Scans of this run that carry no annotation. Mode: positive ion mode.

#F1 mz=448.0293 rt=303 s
Ion m/z	I(rel)
99.071	0.44
115.051	0.42
117.061	0.38
195.079	0.47
197.016	0.81
212.034	1.00
227.069	0.37
233.097	0.39
245.074	0.43
251.071	0.37
251.913	0.40
281.081	0.54
380.164	0.54
429.221	0.39

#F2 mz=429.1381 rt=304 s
Ion m/z	I(rel)
153.095	0.61
173.086	0.61
186.935	0.75
237.086	0.59
246.963	0.61
248.984	0.84
310.074	0.74
317.109	0.77
323.223	0.75
330.137	0.84
359.415	0.75
383.875	0.79
387.228	1.00
388.255	0.56

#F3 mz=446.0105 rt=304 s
Ion m/z	I(rel)
117.056	0.38
117.069	1.00
132.080	0.41
137.021	0.40
147.143	0.27
157.978	0.35
180.060	0.32
195.077	0.45
197.011	0.33
212.039	0.77
220.040	0.31
251.070	0.58
270.078	0.38
282.085	0.26

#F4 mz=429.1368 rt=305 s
Ion m/z	I(rel)
162.870	0.52
210.068	0.52
267.018	0.53
269.081	0.48
271.070	0.65
281.083	0.52
309.083	0.53
315.148	0.66
333.832	0.62
381.951	0.54
385.186	0.56
387.224	1.00
388.227	0.57
405.149	0.65

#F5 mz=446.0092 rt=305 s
Ion m/z	I(rel)
105.069	0.48
117.066	0.33
120.080	0.36
132.077	0.88
135.043	0.41
181.945	0.34
195.079	1.00
197.012	0.36
212.030	0.53
244.280	0.39
253.084	0.38
254.083	0.33
282.078	0.33
334.058	0.40

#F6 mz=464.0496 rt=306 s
Ion m/z	I(rel)
123.083	0.43
153.832	0.33
161.061	0.38
189.052	1.00
225.094	0.33
230.051	0.49
246.079	0.46
251.106	0.35
267.107	0.42
279.102	0.49
280.110	0.40
324.115	0.45
340.156	0.54
418.201	0.70

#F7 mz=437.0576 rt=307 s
Ion m/z	I(rel)
98.058	0.48
100.992	0.41
106.059	0.40
120.038	0.47
147.051	0.42
149.068	1.00
192.171	0.37
207.136	0.47
232.169	0.43
237.154	0.39
246.083	0.43
315.148	0.53
363.137	0.43
369.151	0.42

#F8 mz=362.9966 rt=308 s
Ion m/z	I(rel)
116.068	0.38
123.117	0.32
145.062	0.36
148.986	0.43
158.982	0.33
185.068	0.36
207.133	0.34
219.064	0.45
307.057	1.00
308.083	0.45
313.113	0.34
326.081	0.50
327.122	0.35
347.179	0.35

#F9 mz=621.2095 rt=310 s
Ion m/z	I(rel)
147.078	0.47
229.083	0.51
249.082	0.44
269.098	0.51
343.226	0.57
365.078	0.37
381.058	0.40
404.970	0.40
437.188	0.46
438.329	0.42
485.293	0.42
537.181	0.48
567.095	0.46
619.392	1.00

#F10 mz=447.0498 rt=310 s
Ion m/z	I(rel)
134.104	0.55
166.084	0.48
175.072	0.37
190.124	0.38
215.106	0.44
217.083	0.38
224.101	0.39
243.109	0.52
250.107	0.47
264.093	0.45
284.137	1.00
297.023	0.48
312.143	0.45
380.149	0.46

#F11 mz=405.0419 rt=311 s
Ion m/z	I(rel)
111.075	0.12
117.069	0.14
118.076	0.15
130.067	0.15
135.000	0.13
143.073	0.29
144.080	1.00
158.096	0.12
217.090	0.18
224.903	0.13
274.719	0.13
276.189	0.11
287.199	0.12
331.919	0.13

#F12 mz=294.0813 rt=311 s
Ion m/z	I(rel)
105.073	0.38
127.890	0.41
128.066	0.35
129.074	0.37
145.088	0.44
147.077	0.38
149.110	0.48
157.098	0.37
163.039	0.73
177.089	0.43
178.140	0.38
233.152	0.42
261.144	1.00
276.186	0.35

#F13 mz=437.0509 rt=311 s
Ion m/z	I(rel)
107.059	0.31
149.072	1.00
174.088	0.33
189.115	0.34
190.899	0.34
208.093	0.33
235.162	0.29
245.080	0.41
253.043	0.31
264.925	0.28
275.082	0.43
296.207	0.42
312.141	0.35
322.215	0.40

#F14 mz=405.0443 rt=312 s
Ion m/z	I(rel)
108.093	0.23
117.072	0.30
142.062	0.25
144.052	0.22
144.079	1.00
145.059	0.27
145.083	0.44
155.081	0.21
155.089	0.25
191.080	0.21
203.908	0.21
217.089	0.28
227.122	0.22
286.197	0.20

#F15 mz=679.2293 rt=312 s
Ion m/z	I(rel)
117.090	0.60
129.978	0.73
183.064	0.67
230.954	1.00
250.075	0.59
259.087	0.71
325.223	0.62
418.302	0.70
455.043	0.59
463.231	0.62
499.806	0.78
514.615	0.60
582.828	0.70
634.547	0.78

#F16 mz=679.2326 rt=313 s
Ion m/z	I(rel)
123.939	0.67
128.988	0.67
283.185	0.80
323.051	0.85
371.241	0.69
429.113	1.00
437.186	0.69
449.503	0.82
525.376	0.80
587.923	0.71
607.964	0.82
618.788	0.75
647.533	0.82
671.705	0.80

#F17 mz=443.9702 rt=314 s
Ion m/z	I(rel)
130.933	0.45
131.053	0.38
131.091	0.41
139.028	0.53
148.879	0.49
154.036	0.43
156.042	0.42
166.042	1.00
187.077	0.68
205.084	0.59
217.086	0.62
220.064	0.43
245.077	0.38
266.170	0.41

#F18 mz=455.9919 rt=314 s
Ion m/z	I(rel)
131.085	0.49
145.066	0.48
145.871	0.46
146.070	0.44
159.080	0.54
166.033	0.47
171.079	0.52
173.073	0.56
176.079	0.71
217.083	0.75
218.096	1.00
228.817	0.65
241.185	0.48
334.895	0.45

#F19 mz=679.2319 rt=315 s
Ion m/z	I(rel)
174.993	0.98
273.866	0.91
342.179	0.83
342.245	0.77
502.810	0.77
506.468	0.85
511.257	0.87
539.804	1.00
545.347	0.91
587.272	0.79
592.595	0.83
593.128	0.77
637.510	0.91
659.807	0.79

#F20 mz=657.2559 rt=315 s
Ion m/z	I(rel)
111.047	0.53
115.090	0.40
117.092	1.00
169.031	0.43
175.135	0.42
256.174	0.41
295.218	0.42
318.017	0.44
330.915	0.43
348.875	0.40
372.139	0.65
381.252	0.44
436.992	0.40
500.844	0.47

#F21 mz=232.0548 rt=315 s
Ion m/z	I(rel)
119.082	0.12
131.045	0.15
132.053	0.11
145.045	0.09
149.080	0.08
159.042	0.08
160.075	0.34
161.077	0.10
175.099	0.20
188.028	0.09
188.070	1.00
188.137	0.11
189.077	0.16
203.092	0.23

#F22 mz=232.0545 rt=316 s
Ion m/z	I(rel)
118.066	0.11
121.087	0.10
128.837	0.13
131.047	0.13
160.005	0.10
160.077	1.00
183.118	0.11
188.071	0.88
189.071	0.15
203.063	0.12
203.091	0.43
204.089	0.18
205.111	0.11
217.104	0.13

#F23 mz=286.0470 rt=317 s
Ion m/z	I(rel)
115.053	1.00
116.068	0.25
134.053	0.18
135.044	0.36
142.943	0.21
143.046	0.62
159.040	0.20
160.056	0.30
171.019	0.19
171.046	0.22
173.064	0.19
174.067	0.20
201.056	0.42
209.088	0.20

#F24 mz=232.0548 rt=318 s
Ion m/z	I(rel)
98.134	0.16
103.055	0.16
107.051	0.22
118.068	0.16
131.051	0.17
148.071	0.17
152.114	0.18
160.077	0.26
175.099	0.16
188.022	0.15
188.070	1.00
189.080	0.16
204.102	0.18
204.136	0.18

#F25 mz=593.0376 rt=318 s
Ion m/z	I(rel)
101.038	0.11
117.882	0.10
130.064	0.11
147.081	0.36
216.081	0.35
227.132	0.11
233.080	0.50
234.090	1.00
235.093	0.23
246.086	0.16
276.136	0.54
288.131	0.19
289.157	0.10
450.210	0.12

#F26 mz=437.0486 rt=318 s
Ion m/z	I(rel)
144.829	0.75
149.068	0.84
152.062	0.92
156.030	0.98
157.110	0.78
219.129	1.00
226.116	1.00
250.942	0.80
273.082	0.84
283.883	0.84
289.155	0.82
303.111	0.78
305.155	0.75
360.986	0.80

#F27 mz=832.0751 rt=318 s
Ion m/z	I(rel)
105.034	1.00
121.065	0.59
133.099	0.66
174.101	0.63
195.120	0.79
211.120	0.54
215.099	0.52
218.112	0.95
222.131	0.79
237.141	0.55
253.119	0.55
309.148	0.56
509.217	0.83
565.130	0.60

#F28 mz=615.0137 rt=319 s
Ion m/z	I(rel)
106.931	0.61
212.070	0.49
212.100	0.52
234.091	0.51
237.160	0.61
256.075	0.55
336.080	0.51
337.135	0.58
472.182	0.68
473.193	0.51
474.185	0.59
500.137	0.58
518.174	1.00
539.744	0.60

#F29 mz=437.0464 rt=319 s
Ion m/z	I(rel)
107.058	0.43
111.978	0.35
134.875	0.43
149.078	0.36
197.889	0.41
199.092	0.42
207.107	0.41
231.090	0.36
273.079	0.39
303.119	1.00
304.119	0.34
363.107	0.34
409.653	0.34
434.270	0.41

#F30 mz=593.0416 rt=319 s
Ion m/z	I(rel)
146.021	0.06
147.076	0.17
181.068	0.07
216.087	0.11
218.090	0.07
233.080	0.35
234.091	1.00
235.031	0.09
235.096	0.10
276.139	0.35
277.137	0.08
288.143	0.13
350.904	0.07
461.866	0.08

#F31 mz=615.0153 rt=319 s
Ion m/z	I(rel)
124.077	0.51
147.075	0.50
198.034	0.52
203.105	0.47
213.096	0.42
235.095	0.50
294.084	0.69
307.144	0.51
341.064	0.45
437.148	0.48
517.392	0.43
518.155	1.00
519.164	0.92
597.226	0.69

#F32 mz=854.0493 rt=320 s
Ion m/z	I(rel)
130.123	0.05
131.083	0.06
133.101	0.05
268.116	0.05
286.108	0.15
337.212	0.06
365.002	0.05
393.445	0.06
419.337	0.05
437.191	1.00
438.193	0.28
439.199	0.06
532.191	0.05
677.262	0.05

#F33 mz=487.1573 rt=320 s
Ion m/z	I(rel)
135.080	0.83
138.093	0.79
180.884	0.71
240.874	0.98
278.911	0.90
287.158	0.73
339.221	1.00
350.133	0.94
351.135	0.75
396.055	0.75
397.006	0.71
399.083	0.79
419.211	0.65
445.269	1.00

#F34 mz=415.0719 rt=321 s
Ion m/z	I(rel)
101.973	0.05
103.051	0.11
105.072	0.04
107.087	0.10
118.077	0.04
119.086	1.00
120.086	0.13
122.911	0.04
133.066	0.03
134.986	0.04
135.078	0.14
156.092	0.04
188.090	0.05
244.154	0.04

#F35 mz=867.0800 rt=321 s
Ion m/z	I(rel)
402.343	0.02
437.196	0.02
453.167	1.00
454.170	0.20
455.169	0.11
456.170	0.03

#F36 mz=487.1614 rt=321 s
Ion m/z	I(rel)
124.988	0.44
159.150	0.59
165.021	0.44
204.896	0.32
259.065	0.36
259.101	0.41
267.042	0.53
343.137	0.37
387.221	0.39
390.203	0.26
438.887	0.53
445.281	1.00
446.303	0.36
451.261	0.59

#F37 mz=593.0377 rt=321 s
Ion m/z	I(rel)
130.064	0.09
146.024	0.08
147.081	0.14
148.089	0.07
168.866	0.09
216.083	0.14
232.014	0.08
233.082	0.35
233.105	0.08
234.091	1.00
235.093	0.14
275.700	0.08
276.136	0.52
291.203	0.08

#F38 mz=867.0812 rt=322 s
Ion m/z	I(rel)
123.862	0.02
207.248	0.02
286.835	0.03
289.057	0.02
390.329	0.02
409.158	0.02
416.173	0.02
437.192	0.05
453.167	1.00
453.335	0.03
454.082	0.03
454.169	0.33
455.168	0.14
456.162	0.04

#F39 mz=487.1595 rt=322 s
Ion m/z	I(rel)
153.004	0.69
165.083	0.84
209.117	1.00
221.155	0.78
259.771	0.71
267.087	0.82
294.173	0.88
294.845	0.78
306.998	0.76
309.062	0.69
338.922	0.65
370.699	0.69
394.208	0.90
445.282	0.71

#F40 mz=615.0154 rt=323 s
Ion m/z	I(rel)
234.099	0.96
235.111	0.71
276.153	0.72
294.080	0.60
305.093	0.72
328.073	0.75
373.085	0.59
437.186	0.96
438.197	1.00
473.181	0.84
518.167	0.81
556.158	0.59
560.842	0.65
573.179	0.60

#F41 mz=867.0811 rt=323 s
Ion m/z	I(rel)
147.099	0.06
331.759	0.07
352.397	0.09
386.684	0.07
417.143	0.08
453.165	1.00
453.801	0.06
454.174	0.31
455.160	0.14
457.178	0.06
522.179	0.07
541.775	0.07
563.758	0.07
595.762	0.08

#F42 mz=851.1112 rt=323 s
Ion m/z	I(rel)
102.067	0.10
119.047	0.12
135.074	0.09
161.021	0.10
201.107	0.09
216.925	0.20
361.236	0.11
435.968	0.11
437.191	1.00
437.803	0.10
438.099	0.09
438.191	0.36
449.917	0.10
700.271	0.11

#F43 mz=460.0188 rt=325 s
Ion m/z	I(rel)
121.064	1.00
122.069	0.45
218.095	0.27
236.085	0.33
273.111	0.29
287.080	0.46
299.015	0.33
302.101	0.44
303.111	0.28
318.099	0.48
326.775	0.32
333.114	0.69
351.136	0.31
359.150	0.33

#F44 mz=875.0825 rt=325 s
Ion m/z	I(rel)
121.065	0.28
122.067	0.04
150.092	0.05
178.085	0.06
261.108	0.03
382.126	0.14
383.128	0.04
437.191	0.10
438.190	1.00
439.193	0.22
440.193	0.04

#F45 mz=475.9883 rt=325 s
Ion m/z	I(rel)
121.065	1.00
122.069	0.29
176.901	0.11
242.051	0.10
289.036	0.12
300.016	0.18
318.029	0.18
325.018	0.13
336.036	0.22
356.079	0.17
392.101	0.11
406.042	0.12
438.066	0.11
456.106	0.16

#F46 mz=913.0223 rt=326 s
Ion m/z	I(rel)
121.066	0.40
173.841	0.33
222.999	0.28
334.166	0.31
387.192	0.32
438.185	0.36
440.183	0.30
476.144	1.00
477.138	0.43
540.154	0.39
602.611	0.32
691.721	0.34
691.773	0.35
692.265	0.79

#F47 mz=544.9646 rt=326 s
Ion m/z	I(rel)
107.971	0.44
121.063	0.29
122.076	0.35
218.093	0.38
260.020	0.47
269.123	0.34
371.183	0.27
418.941	0.27
436.184	0.42
460.156	0.35
460.184	0.34
496.181	0.35
543.142	1.00
543.443	0.37

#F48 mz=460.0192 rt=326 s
Ion m/z	I(rel)
121.063	0.47
201.844	0.17
273.098	0.38
275.070	0.15
287.080	0.54
300.095	0.21
301.097	0.29
302.102	1.00
303.105	0.23
318.098	0.30
333.121	0.58
351.134	0.28
360.133	0.24
389.078	0.16

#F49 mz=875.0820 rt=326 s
Ion m/z	I(rel)
121.065	0.31
122.068	0.03
150.089	0.02
178.085	0.04
261.109	0.04
382.127	0.13
383.130	0.03
437.191	0.07
438.190	1.00
439.193	0.28
440.194	0.06

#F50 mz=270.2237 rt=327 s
Ion m/z	I(rel)
121.067	0.18
122.072	0.12
146.889	0.10
150.852	0.13
157.173	0.13
158.191	1.00
170.109	0.16
174.067	0.19
209.024	0.15
214.093	0.15
231.995	0.15
242.991	0.16
248.058	0.12
249.015	0.17

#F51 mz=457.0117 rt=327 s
Ion m/z	I(rel)
121.064	1.00
122.070	0.28
143.081	0.52
160.985	0.29
201.073	0.29
253.199	0.59
254.072	0.28
285.023	0.35
304.047	0.29
314.071	0.34
338.107	0.29
393.086	0.29
438.340	0.66
439.342	0.40

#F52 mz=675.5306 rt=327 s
Ion m/z	I(rel)
97.988	0.15
121.065	1.00
122.067	0.19
198.236	0.15
336.054	0.16
350.069	0.16
374.080	0.18
401.100	0.15
438.186	0.16
456.088	0.15
457.660	0.15
460.173	0.62
476.139	0.23
477.136	0.25

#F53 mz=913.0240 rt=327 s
Ion m/z	I(rel)
121.062	0.43
223.038	0.35
223.115	0.29
303.090	0.25
332.371	0.29
442.056	0.27
476.150	1.00
477.505	0.29
510.919	0.29
600.253	0.29
662.328	0.27
667.779	0.36
673.805	0.34
674.105	0.31

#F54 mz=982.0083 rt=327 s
Ion m/z	I(rel)
107.964	0.18
129.027	0.19
226.945	0.19
236.195	0.20
325.664	0.18
459.763	0.19
460.169	1.00
461.170	0.74
480.110	0.18
482.146	0.29
543.137	0.18
545.147	0.68
546.160	0.20
546.200	0.20

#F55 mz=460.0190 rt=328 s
Ion m/z	I(rel)
126.038	0.24
207.001	0.22
219.110	0.23
273.000	0.24
287.075	0.24
295.221	0.22
300.090	0.24
301.094	0.29
302.105	1.00
304.033	0.23
318.093	0.23
333.124	0.68
351.132	0.31
416.261	0.21

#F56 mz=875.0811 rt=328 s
Ion m/z	I(rel)
121.064	0.26
122.069	0.05
150.084	0.04
261.120	0.05
303.139	0.04
382.129	0.12
383.120	0.05
433.280	0.05
435.913	0.04
437.193	0.16
438.190	1.00
439.192	0.31
460.168	0.04
851.645	0.04

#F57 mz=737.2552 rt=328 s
Ion m/z	I(rel)
146.065	0.78
168.979	0.78
231.060	1.00
244.934	0.71
256.929	0.69
303.083	0.71
303.194	0.71
446.125	0.85
453.966	0.88
533.197	0.69
592.095	0.85
622.045	0.69
658.157	0.69
737.266	0.78

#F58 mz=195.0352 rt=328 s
Ion m/z	I(rel)
95.047	0.95
97.991	0.43
120.911	0.45
121.030	1.00
122.033	0.42
149.054	0.30
151.129	0.40
167.067	0.40
187.071	0.38

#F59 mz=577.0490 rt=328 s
Ion m/z	I(rel)
107.082	0.33
133.098	0.50
140.050	0.36
218.095	0.70
219.095	0.40
236.068	0.73
255.032	0.33
262.162	0.32
337.175	0.34
419.168	0.40
420.174	0.59
461.178	0.31
462.177	1.00
521.224	0.29

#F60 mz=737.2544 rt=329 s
Ion m/z	I(rel)
176.029	0.73
235.120	0.85
242.942	0.78
271.149	0.86
289.057	0.88
296.910	0.80
300.804	0.85
329.187	0.76
331.227	1.00
357.779	0.73
371.176	0.66
382.886	0.83
506.719	0.69
703.255	0.75

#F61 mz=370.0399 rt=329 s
Ion m/z	I(rel)
103.060	0.34
105.069	0.81
117.090	0.34
129.151	0.46
145.067	0.35
153.017	1.00
154.020	0.30
171.084	0.29
191.069	0.32
209.080	0.92
210.045	0.33
211.082	0.35
222.037	0.49
265.156	0.31

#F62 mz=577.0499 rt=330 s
Ion m/z	I(rel)
131.086	0.31
134.106	0.30
158.072	0.33
218.094	1.00
219.095	0.43
230.091	0.29
236.066	0.46
245.112	0.27
298.104	0.26
419.170	0.64
432.220	0.28
433.167	0.26
460.168	0.32
461.888	0.28

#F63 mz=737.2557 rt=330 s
Ion m/z	I(rel)
284.900	0.68
289.074	0.71
309.983	0.86
326.855	0.71
333.975	0.81
367.249	0.85
409.069	0.76
460.174	0.73
479.871	0.80
509.325	1.00
606.028	0.69
618.690	0.73
650.226	0.76
655.092	0.75

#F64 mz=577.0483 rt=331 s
Ion m/z	I(rel)
120.053	0.56
139.039	0.47
146.032	0.48
218.091	1.00
258.111	0.59
278.112	0.73
287.169	0.46
349.147	0.58
369.958	0.52
432.162	0.57
437.200	0.64
460.159	0.63
460.167	0.55
462.176	0.71

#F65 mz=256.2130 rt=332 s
Ion m/z	I(rel)
97.971	0.88
114.033	0.88
118.995	0.74
140.914	1.00
251.245	0.51

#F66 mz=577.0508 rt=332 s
Ion m/z	I(rel)
148.110	0.42
163.140	0.45
208.073	0.42
213.896	0.46
218.095	1.00
236.068	0.41
258.000	0.51
286.912	0.42
361.826	0.65
372.885	0.46
377.136	0.51
419.173	0.44
421.868	0.42
462.184	0.72

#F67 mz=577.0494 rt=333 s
Ion m/z	I(rel)
146.020	0.08
208.072	0.09
218.095	1.00
219.098	0.27
220.105	0.09
236.068	0.38
237.074	0.11
261.150	0.09
272.141	0.20
278.116	0.19
300.140	0.13
419.177	0.22
462.178	0.44
463.185	0.17

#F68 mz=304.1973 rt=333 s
Ion m/z	I(rel)
103.057	0.24
110.110	0.27
110.974	0.32
123.957	0.25
148.114	0.28
158.070	0.17
169.886	0.18
183.091	0.24
188.099	0.19
211.847	0.16
212.237	1.00
213.273	0.22
295.146	0.19
302.186	0.17

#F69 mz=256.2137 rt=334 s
Ion m/z	I(rel)
115.025	0.67
128.050	0.94
139.114	0.86
158.050	0.47
183.026	0.71
194.074	0.35
196.971	0.47
198.915	1.00
223.121	0.78
241.148	0.67

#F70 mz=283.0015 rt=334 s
Ion m/z	I(rel)
109.107	0.33
115.051	0.36
133.061	0.38
154.072	0.43
181.063	0.51
193.061	0.39
195.074	0.43
212.077	0.40
224.085	0.35
225.044	0.35
225.073	0.40
240.086	0.37
255.101	0.41
267.067	1.00

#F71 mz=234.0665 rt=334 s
Ion m/z	I(rel)
105.065	0.27
118.031	0.33
121.023	0.37
133.103	0.30
135.085	0.39
142.074	0.28
160.113	0.30
172.085	0.32
173.136	0.27
174.141	0.30
177.081	0.28
180.103	0.30
188.116	0.35
217.155	1.00

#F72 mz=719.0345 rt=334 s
Ion m/z	I(rel)
297.177	0.31
300.149	0.22
354.040	0.24
405.839	0.22
437.192	1.00
439.220	0.24
520.784	0.21
585.190	0.29
615.177	0.29
616.182	0.33
617.190	0.22
633.208	0.40
634.207	0.51
651.226	0.27

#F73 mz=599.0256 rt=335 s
Ion m/z	I(rel)
218.099	0.13
219.100	0.05
241.023	0.12
283.065	0.10
294.082	0.06
300.137	0.07
338.074	1.00
339.077	0.24
340.077	0.04
419.169	0.04
462.182	0.09
463.180	0.04
502.168	0.20
503.176	0.08

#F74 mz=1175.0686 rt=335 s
Ion m/z	I(rel)
338.074	0.11
339.073	0.03
462.177	0.02
502.167	0.05
599.223	1.00
600.227	0.40
601.230	0.10
602.230	0.02

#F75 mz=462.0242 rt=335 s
Ion m/z	I(rel)
128.099	0.47
131.088	0.35
133.096	0.38
160.985	0.36
218.094	1.00
219.088	0.44
233.082	0.40
236.077	0.42
272.140	0.38
299.073	0.36
348.124	0.40
351.224	0.40
377.143	0.34
422.076	0.36

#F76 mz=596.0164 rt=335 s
Ion m/z	I(rel)
133.098	0.08
218.093	0.09
236.069	0.07
241.022	0.08
272.143	0.07
283.068	0.18
300.139	0.06
338.073	1.00
339.076	0.08
462.178	0.11
463.180	0.05
502.169	0.27
503.167	0.05
555.232	0.06

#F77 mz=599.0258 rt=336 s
Ion m/z	I(rel)
133.101	0.08
218.096	0.19
236.070	0.06
241.020	0.10
267.071	0.05
283.069	0.14
284.071	0.03
294.089	0.03
300.139	0.07
338.073	1.00
339.075	0.17
419.172	0.04
502.172	0.18
503.173	0.07

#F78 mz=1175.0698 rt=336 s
Ion m/z	I(rel)
279.120	0.05
283.071	0.02
338.073	0.12
339.081	0.05
423.139	0.03
462.180	0.07
463.184	0.02
463.195	0.02
502.166	0.06
599.224	1.00
600.226	0.38
600.314	0.03
601.224	0.08

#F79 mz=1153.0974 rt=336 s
Ion m/z	I(rel)
218.098	0.22
229.779	0.05
236.062	0.06
256.084	0.06
260.149	0.07
261.161	0.16
278.123	0.08
332.658	0.06
357.737	0.06
437.189	0.09
462.179	1.00
463.184	0.25
464.195	0.12
599.216	0.09

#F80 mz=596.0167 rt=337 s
Ion m/z	I(rel)
104.055	0.07
218.097	0.16
236.069	0.10
241.017	0.14
247.131	0.08
259.090	0.07
283.069	0.18
338.074	1.00
339.080	0.24
377.120	0.09
419.176	0.07
462.173	0.13
502.168	0.15
503.173	0.15

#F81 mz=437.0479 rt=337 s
Ion m/z	I(rel)
105.069	0.78
110.072	0.72
121.064	0.81
134.071	0.67
135.078	0.93
149.072	0.86
150.073	0.74
154.081	0.76
160.073	1.00
204.073	0.67
217.086	0.78
221.065	0.98
265.015	0.74
273.075	0.83

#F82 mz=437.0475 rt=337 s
Ion m/z	I(rel)
108.013	0.87
121.065	0.80
133.069	1.00
149.070	0.91
151.076	0.91
162.099	0.84
180.140	0.71
185.067	0.73
205.050	0.71
215.076	0.80
251.045	0.71
287.128	0.73
316.124	0.77
356.109	0.82

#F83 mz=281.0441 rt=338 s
Ion m/z	I(rel)
107.084	0.39
128.059	0.33
133.063	1.00
151.075	0.27
160.038	0.32
180.078	0.34
186.098	0.36
188.156	0.44
201.051	0.40
217.054	0.26
219.029	0.30
220.176	0.43
233.164	0.45
256.059	0.22

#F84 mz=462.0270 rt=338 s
Ion m/z	I(rel)
134.101	0.38
158.824	0.36
201.119	0.50
217.095	0.38
218.098	1.00
218.143	0.46
219.103	0.55
236.060	0.38
275.148	0.39
300.135	0.38
302.107	0.39
313.187	0.37
419.182	0.41
460.199	0.49

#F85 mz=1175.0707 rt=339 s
Ion m/z	I(rel)
338.073	0.18
339.076	0.03
462.182	0.05
463.182	0.02
502.169	0.07
599.225	1.00
600.228	0.36
601.232	0.10
602.226	0.02

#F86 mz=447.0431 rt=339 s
Ion m/z	I(rel)
107.047	0.38
119.136	0.38
160.003	0.40
201.118	0.42
222.005	0.43
266.040	0.38
283.036	1.00
328.070	0.56
333.069	0.37
353.155	0.38
354.040	0.49
372.045	0.78
373.050	0.70
445.315	0.67

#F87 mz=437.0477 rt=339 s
Ion m/z	I(rel)
104.063	0.40
149.074	0.40
155.180	0.41
184.088	0.46
219.064	0.44
273.065	0.39
284.735	0.41
288.060	0.39
317.136	1.00
334.080	0.43
335.150	0.76
373.170	0.37
390.141	0.41
419.177	0.40

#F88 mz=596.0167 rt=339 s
Ion m/z	I(rel)
133.099	0.03
218.092	0.09
236.069	0.04
241.022	0.05
257.094	0.03
267.068	0.03
272.142	0.04
283.070	0.04
294.084	0.04
338.073	1.00
339.075	0.15
462.177	0.06
502.170	0.20
503.169	0.03

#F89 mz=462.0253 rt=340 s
Ion m/z	I(rel)
162.202	0.43
165.164	0.45
166.058	0.40
210.018	0.52
218.096	1.00
219.098	0.42
232.105	0.39
247.088	0.40
261.077	0.47
272.152	0.41
371.176	0.40
404.144	0.56
406.123	0.40
460.148	0.49

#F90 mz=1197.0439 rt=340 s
Ion m/z	I(rel)
360.054	0.33
361.061	0.16
459.141	0.06
540.733	0.07
556.240	0.06
599.220	0.23
600.226	0.13
617.191	0.10
619.204	0.06
621.205	1.00
622.208	0.32
623.202	0.13
915.344	0.07
921.350	0.08

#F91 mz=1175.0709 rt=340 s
Ion m/z	I(rel)
294.086	0.04
338.073	0.18
339.079	0.05
463.165	0.04
463.190	0.04
502.173	0.06
502.209	0.03
596.214	0.04
599.066	0.03
599.225	1.00
600.226	0.41
601.232	0.14
633.183	0.04
865.067	0.03

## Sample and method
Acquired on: maXis
Study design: Spectral library of NIH Natural Product Library compounds, each acquired as a single pure compound at 10 µM in methanol by LC-MS/MS. There is no biological comparison; the runs serve as reference spectra.
Run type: standard
Method: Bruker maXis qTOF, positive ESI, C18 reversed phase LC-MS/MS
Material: natural product library compound MLS001158244
Study: NIH Natural Products Library
